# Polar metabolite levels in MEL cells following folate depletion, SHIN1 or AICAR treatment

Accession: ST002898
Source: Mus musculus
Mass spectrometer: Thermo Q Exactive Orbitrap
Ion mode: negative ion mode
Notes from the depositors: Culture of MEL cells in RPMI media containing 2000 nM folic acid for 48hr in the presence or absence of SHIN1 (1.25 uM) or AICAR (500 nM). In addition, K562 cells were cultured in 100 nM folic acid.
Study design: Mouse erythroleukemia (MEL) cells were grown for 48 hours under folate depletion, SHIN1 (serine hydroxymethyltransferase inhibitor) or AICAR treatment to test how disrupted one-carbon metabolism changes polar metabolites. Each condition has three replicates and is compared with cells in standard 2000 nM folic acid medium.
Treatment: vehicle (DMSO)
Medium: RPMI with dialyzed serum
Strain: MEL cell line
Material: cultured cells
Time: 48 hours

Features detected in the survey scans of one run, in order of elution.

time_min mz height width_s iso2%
9.50 113.012 7.9e5 14 -
9.50 188.056 4.5e5 11 -
9.50 84.009 3.3e5 105 -
9.50 115.016 3.3e5 16 -
9.50 597.975 1.7e5 14 -
9.50 356.975 1.6e5 11 -
9.50 275.088 1.2e5 11 -
9.50 403.993 1.2e5 11 -
9.50 115.999 1.1e5 16 -
9.53 187.001 7.9e5 9 -
9.53 98.025 7.6e5 16 -
9.53 114.024 6.7e5 16 -
9.53 245.971 5.7e5 14 -
9.53 139.999 3.6e5 23 -
9.53 185.936 3.2e5 16 -
9.53 330.027 2.6e5 14 -
9.53 581.997 2.5e5 14 -
9.53 337.089 2.3e5 18 -
9.53 161.045 2.0e5 11 -
9.53 113.986 1.7e5 14 -
9.53 263.981 1.4e5 11 -
9.53 96.009 7.0e4 7 -
9.57 371.000 8.5e5 16 -
9.57 603.992 3.5e5 14 -
9.57 225.984 2.7e5 14 -
9.57 144.030 2.5e5 16 -
9.57 172.025 1.9e5 30 -
9.57 410.972 1.7e5 14 -
9.57 186.029 1.3e5 14 -
9.57 167.993 6.9e4 9 -
9.57 112.004 6.4e4 11 -
9.61 201.999 4.3e5 18 -
9.61 177.004 2.5e5 11 -
9.61 156.030 6.3e4 16 -
9.65 278.056 6.7e5 14 -
9.65 243.014 3.4e5 14 -
9.65 121.029 1.7e5 85 -
9.65 137.034 1.3e5 16 -
9.65 146.017 1.2e5 9 -
9.65 110.024 1.2e5 21 -
9.65 351.037 1.0e5 9 -
9.65 307.047 8.4e4 9 -
9.65 475.047 7.1e4 9 -
9.65 154.947 7.1e4 9 -
9.65 91.022 6.9e4 11 -
9.69 104.035 5.0e5 14 -
9.69 378.031 4.7e5 30 -
9.69 108.042 4.6e5 11 -
9.69 366.031 3.2e5 11 -
9.69 111.020 2.2e5 16 -
9.69 397.130 1.1e5 9 -
9.69 348.020 1.1e5 11 -
9.69 219.051 1.1e5 14 -
9.69 77.028 1.0e5 14 -
9.69 308.071 7.9e4 9 -
9.73 334.078 8.4e5 16 -
9.73 355.040 3.1e5 11 -
9.73 187.024 2.1e5 14 -
9.73 378.067 1.9e5 32 -
9.73 367.052 1.8e5 11 -
9.73 279.036 1.7e5 44 -
9.73 174.012 1.7e5 37 -
9.73 244.046 1.5e5 30 -
9.73 131.035 1.1e5 67 -
9.73 143.035 7.3e4 18 -
9.76 316.067 8.2e5 16 -
9.76 348.057 4.1e5 14 -
9.76 235.045 2.6e5 18 -
9.76 323.042 2.5e5 25 -
9.76 347.043 1.6e5 14 -
9.76 289.020 1.5e5 18 -
9.76 316.980 1.5e5 16 -
9.76 338.073 1.3e5 16 -
9.76 405.067 1.3e5 11 -
9.76 383.083 1.2e5 9 -
9.76 215.019 1.0e5 11 -
9.76 305.032 9.4e4 25 -
9.80 146.050 8.1e5 14 -
9.80 146.053 5.1e5 14 -
9.80 315.068 4.2e5 11 -
9.80 186.025 4.0e5 16 -
9.80 314.051 3.2e5 14 -
9.80 107.066 2.7e5 11 -
9.80 337.062 2.6e5 14 -
9.80 331.046 2.5e5 11 -
9.80 315.035 2.4e5 18 -
9.80 130.998 2.3e5 64 -
9.80 110.985 2.0e5 11 -
9.80 313.068 1.8e5 14 -
9.80 262.056 1.8e5 21 -
9.80 146.058 1.7e5 9 -
9.80 288.035 1.7e5 62 -
9.80 321.046 1.6e5 21 -
9.80 146.035 1.5e5 11 -
9.80 335.073 1.5e5 11 -
9.80 423.029 1.4e5 18 -
9.80 239.003 1.3e5 25 -
9.80 170.009 1.2e5 25 -
9.80 476.164 1.1e5 9 -
9.80 157.014 1.1e5 14 -
9.80 250.093 1.0e5 14 -
9.80 172.061 1.0e5 9 -
9.80 346.078 9.3e4 16 -
9.80 208.020 8.4e4 11 -
9.80 307.066 8.2e4 14 -
9.80 270.025 8.1e4 34 -
9.80 278.068 7.7e4 14 -
9.80 162.012 7.5e4 48 -
9.80 185.020 7.1e4 16 -
9.80 220.028 6.3e4 11 -
9.80 144.975 5.9e4 55 -
9.84 323.062 9.2e5 21 -
9.84 147.043 7.7e5 11 -
9.84 320.062 5.4e5 23 -
9.84 317.015 4.9e5 34 -
9.84 512.051 3.8e5 11 -
9.84 351.057 3.6e5 21 -
9.84 260.041 3.5e5 14 -
9.84 353.072 3.1e5 9 -
9.84 202.003 3.0e5 16 -
9.84 259.009 2.8e5 23 -
9.84 200.020 2.7e5 30 -
9.84 114.056 2.5e5 80 -
9.84 237.124 2.3e5 89 -
9.84 201.051 2.2e5 16 -
9.84 155.994 2.2e5 18 -
9.84 291.035 2.1e5 37 -
9.84 326.072 2.0e5 14 -
9.84 88.988 1.9e5 69 -
9.84 184.001 1.9e5 16 -
9.84 379.052 1.9e5 11 -
9.84 118.998 1.8e5 71 -
9.84 265.056 1.7e5 23 -
9.84 232.082 1.7e5 11 -
9.84 217.035 1.7e5 16 -
9.84 151.056 1.7e5 11 -
9.84 416.083 1.7e5 14 -
9.84 288.072 1.6e5 34 -
9.84 331.055 1.6e5 9 -
9.84 432.078 1.6e5 9 -
9.84 228.051 1.5e5 11 -
9.84 310.020 1.4e5 18 -
9.84 276.072 1.2e5 11 -
9.84 258.061 1.2e5 21 -
9.84 124.988 1.2e5 34 -
9.84 286.056 1.2e5 14 -
9.84 285.025 1.2e5 18 -
9.84 129.032 1.1e5 9 -
9.84 308.062 1.1e5 30 -
9.84 317.032 1.1e5 21 -
9.84 263.040 1.0e5 30 -
9.84 258.025 1.0e5 14 -
9.84 498.147 9.6e4 9 -
9.84 123.902 9.2e4 30 -
9.84 372.057 9.2e4 14 -
9.84 371.073 8.6e4 11 -
9.84 188.020 7.6e4 21 -
9.84 256.046 5.9e4 16 -
9.88 122.985 5.1e5 16 -
9.88 300.072 2.7e5 11 -
9.88 339.056 2.6e5 14 -
9.88 351.093 2.4e5 11 -
9.88 346.041 2.3e5 14 -
9.88 261.025 2.0e5 32 -
9.88 218.066 2.0e5 11 -
9.88 128.041 2.0e5 11 -
9.88 272.041 1.9e5 34 -
9.88 168.043 1.8e5 14 -
9.88 203.535 1.7e5 14 -
9.88 232.046 1.6e5 21 -
9.88 221.030 1.6e5 23 -
9.88 335.062 1.6e5 23 -
9.88 103.999 1.2e5 67 -
9.88 247.039 1.1e5 9 -
9.88 100.040 9.9e4 30 -
9.88 511.055 9.2e4 11 -
9.88 257.041 8.3e4 11 -
9.88 331.030 6.5e4 21 -
9.92 78.959 4.7e5 16 -
9.92 267.072 3.9e5 16 -
9.92 290.051 3.1e5 55 -
9.92 152.012 2.9e5 16 -
9.92 293.175 2.2e5 142 -
9.92 223.045 1.7e5 11 -
9.92 95.962 1.7e5 14 -
9.92 167.035 1.3e5 14 -
9.92 363.057 1.1e5 16 -
9.92 333.092 1.1e5 11 -
9.92 182.993 1.0e5 34 -
9.92 280.035 9.0e4 9 -
9.92 174.947 7.4e4 7 -
9.92 242.030 6.6e4 25 -
9.95 261.072 9.2e5 14 -
9.95 300.036 5.9e5 18 -
9.95 284.053 2.8e5 9 -
9.95 199.024 2.8e5 25 -
9.95 558.065 2.4e5 14 -
9.95 201.040 2.0e5 18 -
9.95 301.065 2.0e5 9 -
9.95 343.091 1.9e5 11 -
9.95 247.045 1.9e5 23 -
9.95 334.125 1.8e5 11 -
9.95 334.046 1.7e5 23 -
9.95 466.100 1.0e5 16 -
9.95 306.063 1.0e5 16 -
9.95 153.030 9.4e4 11 -
9.95 324.065 7.7e4 25 -
9.95 177.040 7.4e4 30 -
9.95 280.067 7.3e4 14 -
9.95 271.057 6.9e4 18 -
9.95 109.040 6.2e4 21 -
9.95 156.029 6.2e4 16 -
9.99 335.042 7.1e5 25 13
9.99 154.012 3.5e5 11 -
9.99 307.083 3.3e5 18 -
9.99 249.025 2.0e5 16 -
9.99 273.025 1.3e5 34 -
9.99 136.037 1.2e5 11 -
9.99 379.032 1.1e5 11 -
9.99 374.086 9.4e4 9 -
9.99 126.019 9.0e4 57 -
9.99 92.047 6.8e4 11 -
9.99 283.066 6.5e4 14 -
9.99 317.062 5.9e4 34 -
10.03 272.053 5.6e5 11 -
10.03 363.073 3.1e5 18 -
10.03 319.076 3.0e5 11 -
10.03 347.122 2.7e5 14 -
10.03 197.009 1.6e5 21 -
10.03 522.090 9.5e4 11 -
10.03 213.001 7.7e4 9 -
10.03 361.022 7.5e4 21 -
10.03 215.019 7.1e4 16 -
10.03 316.031 6.5e4 16 -
10.07 336.109 9.2e5 14 -
10.07 277.056 6.7e5 32 -
10.07 329.120 3.9e5 11 -
10.07 171.006 2.9e5 11 -
10.07 246.061 1.7e5 30 -
10.07 278.051 1.6e5 21 -
10.07 164.065 1.4e5 18 -
10.07 305.070 1.4e5 16 -
10.07 352.069 1.2e5 23 -
10.07 495.127 1.1e5 9 -
10.07 344.083 1.0e5 14 -
10.07 419.046 9.0e4 21 -
10.07 179.019 8.9e4 37 -
10.07 299.052 8.6e4 18 -
10.07 261.061 8.3e4 18 -
10.07 159.029 8.1e4 48 -
10.07 198.040 6.2e4 39 -
10.09 509.101 7.2e4 14 -
10.11 351.102 5.9e5 14 -
10.11 268.030 4.2e5 21 -
10.11 74.025 3.3e5 16 -
10.11 229.011 2.9e5 11 -
10.11 282.083 1.8e5 14 -
10.11 190.052 1.8e5 18 -
10.11 204.036 1.6e5 23 -
10.11 165.053 1.5e5 16 -
10.11 212.020 1.4e5 18 -
10.11 240.014 1.1e5 14 -
10.11 248.040 1.1e5 39 -
10.11 220.013 1.0e5 21 -
10.11 171.030 9.3e4 9 -
10.11 125.024 8.4e4 64 -
10.11 333.046 7.5e4 21 -
10.11 202.012 7.3e4 16 -
10.11 338.021 6.8e4 9 -
10.11 309.046 6.4e4 23 -
10.14 186.038 8.5e5 18 -
10.14 201.004 5.4e5 16 -
10.14 229.035 5.1e5 46 -
10.14 302.051 4.2e5 16 -
10.14 234.025 4.2e5 14 -
10.14 160.025 4.1e5 14 -
10.14 306.046 3.1e5 21 -
10.14 248.077 2.9e5 9 -
10.14 110.024 2.4e5 32 -
10.14 409.098 2.3e5 37 -
10.14 119.035 1.8e5 35 -
10.14 411.068 1.7e5 18 -
10.14 243.014 1.5e5 16 -
10.14 321.094 1.4e5 28 -
10.14 319.030 1.4e5 18 -
10.14 448.103 1.2e5 11 -
10.14 491.095 1.2e5 11 -
10.14 267.033 1.1e5 18 -
10.14 346.007 1.1e5 21 -
10.14 300.048 1.1e5 23 -
10.14 125.047 8.9e4 11 -
10.14 361.041 8.2e4 21 -
10.14 269.041 8.2e4 11 -
10.14 349.057 8.1e4 16 -
10.14 502.118 6.5e4 7 -
10.14 312.093 6.1e4 16 -
10.18 158.993 8.5e5 11 -
10.18 362.072 5.0e5 21 -
10.18 382.079 3.0e5 21 -
10.18 350.053 2.5e5 18 -
10.18 466.002 2.4e5 16 -
10.18 346.056 2.3e5 16 -
10.18 344.026 1.4e5 16 -
10.18 447.991 1.4e5 11 -
10.18 460.072 1.3e5 14 -
10.18 380.064 1.1e5 21 -
10.18 293.051 1.1e5 51 -
10.18 510.073 9.5e4 21 -
10.18 249.061 8.9e4 16 -
10.18 359.037 7.8e4 9 -
10.18 381.083 7.6e4 16 -
10.18 147.035 6.9e4 16 -
10.18 234.061 6.7e4 28 -
10.18 487.099 6.5e4 11 -
10.18 290.967 6.3e4 9 -
10.22 364.052 3.2e5 14 -
10.22 313.044 3.1e5 14 -
10.22 323.028 1.9e5 14 -
10.22 243.098 1.0e5 11 -
10.22 112.040 1.0e5 53 -
10.26 628.058 4.6e5 16 -
10.26 520.117 1.7e5 16 -
10.26 317.051 1.5e5 16 -
10.26 73.029 1.5e5 18 -
10.26 219.051 1.1e5 14 -
10.26 222.061 7.1e4 11 -
10.26 203.067 6.6e4 21 -
10.30 613.141 7.8e5 14 -
10.30 331.007 1.6e5 9 -
10.30 208.028 1.2e5 18 -
10.30 322.044 8.5e4 16 -
10.30 124.040 7.3e4 67 -
10.30 353.036 6.9e4 25 -
10.30 710.050 6.6e4 9 -
10.30 378.032 6.0e4 21 -
10.34 143.994 8.3e5 12 -
10.34 334.078 7.1e5 28 -
10.34 176.020 5.8e5 12 -
10.34 219.014 5.1e5 18 -
10.34 72.009 5.1e5 12 -
10.34 202.072 4.8e5 16 -
10.34 343.042 3.9e5 14 -
10.34 379.029 3.2e5 14 -
10.34 236.041 1.6e5 12 -
10.34 352.057 1.4e5 16 -
10.34 141.019 1.3e5 32 -
10.34 204.015 1.3e5 14 -
10.34 246.968 9.9e4 9 -
10.34 265.020 9.4e4 16 -
10.34 165.975 7.9e4 9 -
10.34 356.047 7.3e4 9 -
10.34 246.025 6.8e4 23 -
10.34 171.041 6.6e4 14 -
10.34 112.999 5.9e4 51 -
10.37 409.042 8.8e5 14 -
10.37 401.057 8.7e5 16 -
10.37 391.032 6.0e5 16 -
10.37 165.040 4.9e5 28 -
10.37 143.035 4.8e5 12 -
10.37 353.053 4.5e5 18 -
10.37 275.040 4.1e5 55 -
10.37 427.053 3.6e5 14 -
10.37 419.067 3.5e5 16 -
10.37 408.047 2.2e5 14 -
10.37 157.014 1.8e5 25 -
10.37 390.036 1.8e5 14 -
10.37 83.014 1.7e5 21 -
10.37 218.030 1.5e5 37 -
10.37 204.999 1.3e5 60 -
10.37 337.041 1.3e5 23 -
10.37 397.043 1.0e5 16 -
10.37 229.046 9.4e4 18 -
10.37 336.046 7.5e4 25 -
10.37 426.056 7.5e4 12 -
10.37 217.016 6.5e4 16 -
10.41 291.083 4.5e5 14 -
10.41 85.029 4.0e5 23 -
10.41 245.030 2.5e5 16 -
10.41 116.983 1.9e5 64 -
10.41 294.993 1.9e5 35 -
10.41 390.981 1.7e5 18 -
10.41 372.971 1.7e5 18 -
10.41 389.057 1.3e5 21 -
10.41 313.003 9.1e4 21 -
10.41 342.047 8.0e4 16 -
10.41 191.010 7.1e4 28 -
10.45 101.024 7.7e5 62 -
10.45 371.047 2.9e5 35 -
10.45 152.980 2.4e5 16 -
10.45 153.030 2.1e5 16 -
10.45 239.016 1.5e5 12 -
10.45 198.954 1.4e5 30 -
10.45 229.083 1.2e5 14 -
10.45 214.035 9.9e4 21 -
10.45 333.070 7.6e4 9 -
10.45 263.040 6.2e4 28 -
10.49 247.030 6.8e5 14 -
10.49 407.027 5.6e5 14 -
10.49 425.038 3.2e5 14 -
10.49 330.046 2.5e5 25 -
